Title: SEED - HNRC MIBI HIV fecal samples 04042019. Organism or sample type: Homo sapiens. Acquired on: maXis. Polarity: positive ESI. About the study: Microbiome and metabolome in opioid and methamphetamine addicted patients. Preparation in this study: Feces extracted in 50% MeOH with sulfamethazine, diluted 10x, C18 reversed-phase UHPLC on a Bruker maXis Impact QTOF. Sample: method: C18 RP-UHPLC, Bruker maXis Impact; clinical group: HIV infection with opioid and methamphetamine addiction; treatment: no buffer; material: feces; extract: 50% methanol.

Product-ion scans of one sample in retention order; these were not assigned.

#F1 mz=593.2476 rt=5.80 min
m/z 311.1270, height 100 | m/z 312.1311, height 17 | m/z 142.9397, height 16 | m/z 256.8718, height 7 | m/z 313.1216, height 5 | m/z 325.2550, height 5 | m/z 425.0586, height 5 | m/z 274.8807, height 5 | m/z 443.0705, height 3 | m/z 133.0870, height 3 | m/z 329.1387, height 3 | m/z 327.1027, height 3 | m/z 292.8922, height 3 | m/z 593.2441, height 2

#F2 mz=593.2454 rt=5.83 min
m/z 311.1281, height 100 | m/z 312.1314, height 15 | m/z 142.9397, height 14 | m/z 256.8735, height 6 | m/z 274.8799, height 4 | m/z 313.1271, height 3 | m/z 443.0703, height 3 | m/z 593.2452, height 3 | m/z 425.0569, height 3 | m/z 133.0871, height 2 | m/z 329.1339, height 2 | m/z 120.9572, height 2 | m/z 544.8281, height 2 | m/z 292.8929, height 2

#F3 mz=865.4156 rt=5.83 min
m/z 311.1279, height 100 | m/z 599.2638, height 58 | m/z 312.1300, height 20 | m/z 600.2653, height 15 | m/z 313.1268, height 8 | m/z 601.2676, height 7 | m/z 142.9383, height 4 | m/z 431.0736, height 2 | m/z 260.8943, height 2 | m/z 595.2440, height 2 | m/z 280.8949, height 2 | m/z 329.1420, height 2 | m/z 278.9067, height 2 | m/z 181.9691, height 2

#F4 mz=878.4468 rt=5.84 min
m/z 341.1309, height 100 | m/z 311.1295, height 96 | m/z 323.1204, height 75 | m/z 305.1101, height 37 | m/z 599.2636, height 32 | m/z 593.2479, height 31 | m/z 713.1954, height 22 | m/z 359.1438, height 21 | m/z 611.2585, height 17 | m/z 296.8652, height 17 | m/z 342.1336, height 15 | m/z 447.0391, height 13 | m/z 195.9617, height 13 | m/z 154.9312, height 13

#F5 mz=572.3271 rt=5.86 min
m/z 311.1275, height 100 | m/z 289.1447, height 26 | m/z 120.9572, height 22 | m/z 142.9384, height 17 | m/z 522.3082, height 7 | m/z 522.8134, height 5 | m/z 290.1474, height 4 | m/z 329.1366, height 3 | m/z 291.1405, height 2 | m/z 493.3115, height 2 | m/z 174.0737, height 2 | m/z 154.9355, height 2 | m/z 289.1031, height 2 | m/z 155.1012, height 2

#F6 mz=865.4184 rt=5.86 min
m/z 311.1271, height 100 | m/z 599.2630, height 50 | m/z 312.1312, height 17 | m/z 600.2670, height 16 | m/z 313.1250, height 8 | m/z 601.2668, height 7 | m/z 293.2221, height 3 | m/z 142.9390, height 3 | m/z 602.2604, height 2 | m/z 863.4786, height 2 | m/z 278.9057, height 2 | m/z 262.8877, height 2 | m/z 179.9805, height 2 | m/z 181.9735, height 1

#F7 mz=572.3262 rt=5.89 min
m/z 311.1265, height 100 | m/z 289.1456, height 30 | m/z 120.9571, height 22 | m/z 142.9400, height 17 | m/z 522.3109, height 10 | m/z 522.8145, height 7 | m/z 493.3097, height 7 | m/z 290.1498, height 6 | m/z 327.1968, height 6 | m/z 407.1516, height 5 | m/z 341.1340, height 3 | m/z 570.2721, height 3 | m/z 305.1078, height 3 | m/z 154.9325, height 2

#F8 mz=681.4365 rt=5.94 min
m/z 415.2830, height 100 | m/z 416.2853, height 36 | m/z 413.2671, height 24 | m/z 414.2707, height 13 | m/z 681.4316, height 6 | m/z 133.0868, height 5 | m/z 311.1285, height 5 | m/z 632.8817, height 5 | m/z 632.3694, height 5 | m/z 434.2941, height 4 | m/z 633.3814, height 4 | m/z 415.2203, height 3

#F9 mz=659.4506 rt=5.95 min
m/z 357.2794, height 100 | m/z 311.1284, height 35 | m/z 355.2661, height 32 | m/z 358.2798, height 23 | m/z 337.2540, height 19 | m/z 610.3597, height 13 | m/z 373.2725, height 11 | m/z 339.2628, height 10 | m/z 215.1801, height 10 | m/z 189.1669, height 9 | m/z 356.2669, height 7 | m/z 221.1569, height 7 | m/z 142.9423, height 7 | m/z 610.8588, height 6

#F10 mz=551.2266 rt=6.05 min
m/z 551.2258, height 100 | m/z 431.2812, height 5 | m/z 249.1851, height 4 | m/z 142.9381, height 3 | m/z 439.1034, height 2 | m/z 258.0144, height 2 | m/z 471.2699, height 2 | m/z 89.0632, height 2 | m/z 432.2953, height 2 | m/z 205.1606, height 2 | m/z 456.2719, height 2 | m/z 187.9326, height 2 | m/z 317.0274, height 2 | m/z 212.9828, height 1

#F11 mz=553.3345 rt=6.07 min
m/z 553.3361, height 100 | m/z 551.2261, height 66 | m/z 359.2082, height 4 | m/z 551.3184, height 4 | m/z 165.0907, height 4 | m/z 277.2193, height 3 | m/z 89.0611, height 3 | m/z 233.1918, height 3 | m/z 471.2744, height 3 | m/z 311.1337, height 2 | m/z 431.2752, height 2 | m/z 121.0658, height 2 | m/z 133.0899, height 2 | m/z 147.0804, height 2

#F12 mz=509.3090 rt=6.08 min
m/z 509.3068, height 100 | m/z 507.1995, height 14 | m/z 311.1290, height 12 | m/z 165.0944, height 10 | m/z 507.2956, height 7 | m/z 133.0882, height 5 | m/z 121.0643, height 5 | m/z 315.1821, height 4 | m/z 166.0936, height 4
